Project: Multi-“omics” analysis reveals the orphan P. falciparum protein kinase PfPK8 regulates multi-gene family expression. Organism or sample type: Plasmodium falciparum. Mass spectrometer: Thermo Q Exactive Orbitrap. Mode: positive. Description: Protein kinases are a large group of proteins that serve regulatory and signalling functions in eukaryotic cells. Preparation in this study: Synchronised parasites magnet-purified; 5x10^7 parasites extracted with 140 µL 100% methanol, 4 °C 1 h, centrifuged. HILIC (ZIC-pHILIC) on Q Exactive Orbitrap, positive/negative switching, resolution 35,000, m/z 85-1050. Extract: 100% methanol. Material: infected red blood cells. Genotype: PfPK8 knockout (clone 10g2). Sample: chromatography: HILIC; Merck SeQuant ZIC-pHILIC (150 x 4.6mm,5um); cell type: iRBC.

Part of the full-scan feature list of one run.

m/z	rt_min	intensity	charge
424.064	15.80	2.2e6	1
308.091	15.86	2.8e6	-
348.140	15.86	1.7e6	1
584.089	16.00	2.0e6	1
447.067	16.14	6.1e6	1
251.629	16.19	3.3e6	2
502.250	16.24	2.0e6	1
389.132	16.25	3.7e6	1
284.172	16.25	2.9e6	1
191.066	16.25	1.5e6	1
262.140	16.34	6.1e6	1
177.051	16.36	3.1e6	1
364.065	16.42	3.8e6	1
399.144	16.44	1.5e7	-
400.147	16.49	2.6e6	-
277.103	16.49	1.7e6	1
744.082	16.51	2.4e6	1
374.156	16.59	1.5e7	1
204.134	16.74	2.1e6	1
203.053	16.93	2.5e6	1
263.087	16.93	2.4e6	1
383.116	16.95	1.7e6	1
198.097	16.97	1.1e7	1
249.072	17.05	3.1e6	1
613.159	17.13	6.8e6	1
307.083	17.18	2.1e6	2
210.061	17.69	1.8e6	-
131.118	18.92	5.8e6	1
104.107	19.67	2.1e7	1
265.112	19.96	5.9e6	1
357.249	21.11	2.5e6	1
309.165	21.18	3.2e6	-
203.150	21.23	2.3e6	1
189.160	21.45	1.4e7	1
133.097	21.99	4.2e6	1
116.071	21.99	1.5e6	1
169.095	22.63	1.9e6	1
147.113	22.68	3.5e7	1
130.086	22.68	5.4e6	1
293.218	22.68	2.0e6	1
